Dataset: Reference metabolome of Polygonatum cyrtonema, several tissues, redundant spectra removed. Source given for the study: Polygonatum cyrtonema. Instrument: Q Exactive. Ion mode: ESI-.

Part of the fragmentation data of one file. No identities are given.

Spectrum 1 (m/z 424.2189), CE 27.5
59.0125 100
60.0159 1
61.9870 22
71.0127 1

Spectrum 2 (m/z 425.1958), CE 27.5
59.0125 10
75.0075 6
78.9578 61
96.9684 100
211.1334 6
265.0757 15
267.0916 24
295.0863 10
309.1013 15
327.2177 32

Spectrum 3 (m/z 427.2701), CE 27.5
59.0125 100
71.0712 2
71.0749 1
110.0166 1
139.8840 1
239.0578 1
289.2589 1
293.2115 1
376.2278 1

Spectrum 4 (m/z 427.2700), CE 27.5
59.0125 100
61.9871 2
70.9026 4
235.1703 3
258.8419 1
275.2019 6
293.2116 2
334.1533 1
355.1325 1
386.1012 2

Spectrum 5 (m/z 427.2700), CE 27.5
59.0125 100
60.0158 1
70.0896 2
91.0389 2
275.2011 3
293.2124 9
294.2176 1

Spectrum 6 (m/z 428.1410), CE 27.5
57.0331 15
59.0124 18
61.9870 100
71.0123 7
99.0437 13
101.0232 7
111.0074 13
173.0076 6
193.0497 9
365.1437 10

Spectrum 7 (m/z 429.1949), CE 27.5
99.9246 5
100.9324 3
115.9197 100
116.9197 5
116.9275 6
132.9226 1
172.9539 5
429.1954 4

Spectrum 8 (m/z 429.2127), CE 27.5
59.0125 100
61.9870 3
71.0126 11
85.0283 2
89.0232 13
101.0233 12
113.0234 3
119.0339 8
179.0554 3
207.1387 5

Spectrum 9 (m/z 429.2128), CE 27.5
59.0125 100
71.0126 15
85.0284 3
89.0232 17
101.0233 9
113.0233 7
119.0339 7
137.0959 3
161.0446 3
179.0556 3

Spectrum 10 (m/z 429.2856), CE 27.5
59.0125 100
60.0158 1
91.0390 2
195.1386 1
277.2181 1
295.2277 12
296.2319 2

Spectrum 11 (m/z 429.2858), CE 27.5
59.0125 100
61.9873 3
78.9575 3
86.8685 3
87.0073 5
89.0229 3
129.8250 3
152.9951 6
295.2281 5
394.1554 4

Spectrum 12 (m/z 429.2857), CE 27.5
59.0125 100
130.9452 1
175.9044 1
212.9336 1
385.2784 1

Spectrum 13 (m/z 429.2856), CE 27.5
52.9629 1
59.0125 100
60.0160 1
87.0074 1
214.8898 1
224.1252 1

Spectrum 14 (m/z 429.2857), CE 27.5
59.0125 100
60.0159 2
78.9577 2
87.0071 1
152.9945 3
277.2179 1
295.2278 5
296.2334 1

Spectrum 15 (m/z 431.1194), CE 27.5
57.0332 77
59.0125 15
71.0125 8
97.0282 17
99.0440 42
101.0233 15
108.0206 6
125.0234 100
138.0187 43
161.0444 5

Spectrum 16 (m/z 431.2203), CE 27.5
59.0125 1
78.9578 74
96.9684 6
150.9792 2
152.9949 100
153.9985 2
171.0056 3
431.2202 9

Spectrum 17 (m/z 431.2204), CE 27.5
78.9578 56
96.9684 7
150.9797 2
152.9949 100
153.9984 2
171.0056 4
431.2201 5

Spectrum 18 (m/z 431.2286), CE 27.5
59.0125 100
71.0125 13
73.0281 10
85.0282 4
88.9868 9
89.0232 11
101.0231 9
113.0233 5
119.0338 5
431.2285 18

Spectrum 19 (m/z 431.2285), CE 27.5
59.0125 100
71.0126 10
88.9867 7
101.0233 7
161.0447 7
165.1277 7
183.1384 18
227.1283 26
269.0450 5
371.2074 7

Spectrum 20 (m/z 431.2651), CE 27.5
59.0125 39
71.0126 20
89.0232 14
101.0232 12
119.0339 6
145.0287 12
152.9949 7
223.2059 8
269.2121 46
431.2653 100

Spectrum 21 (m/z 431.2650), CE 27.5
59.0125 31
71.0125 18
78.9578 9
89.0232 12
101.0233 12
113.0233 6
152.9950 11
223.2065 10
269.2120 39
431.2649 100

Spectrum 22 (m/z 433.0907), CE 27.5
57.0332 16
59.0125 22
71.0126 5
99.0440 15
101.0232 6
125.0234 10
126.9946 100
127.9980 4
151.0027 5
271.0612 6

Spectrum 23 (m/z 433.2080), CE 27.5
59.0125 100
61.9871 12
71.0125 52
85.0283 11
89.0232 57
101.0232 39
113.0233 20
119.0339 31
191.1435 12
433.2054 34

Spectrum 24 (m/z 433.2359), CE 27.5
78.9578 48
96.9685 6
150.9793 2
152.9950 100
153.9989 2
171.0056 4
433.2357 6

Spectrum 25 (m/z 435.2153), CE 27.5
59.0126 100
61.9869 44
71.0126 35
75.8993 20
78.9433 20
106.1018 15
248.2953 19
383.4120 19
392.1968 46

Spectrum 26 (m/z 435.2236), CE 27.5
57.0332 100
59.0125 88
71.0124 14
83.0126 6
85.0283 10
99.0440 79
101.0232 28
113.0232 9
125.0234 24
291.1813 28

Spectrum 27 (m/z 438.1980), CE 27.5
59.0125 1
61.9870 100

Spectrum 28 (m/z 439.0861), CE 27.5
78.9578 31
96.9684 100
439.0860 1

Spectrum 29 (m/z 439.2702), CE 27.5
165.1276 23
183.1383 78
211.1336 9
227.1285 100
228.1320 8
315.2690 9
359.2610 7
377.2699 22
395.2803 12
439.2680 15

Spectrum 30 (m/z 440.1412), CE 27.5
57.0333 38
59.0126 8
61.9870 100
71.0126 10
96.0079 2
99.0440 34
101.0232 10
125.0234 18
161.0447 17
281.1555 3
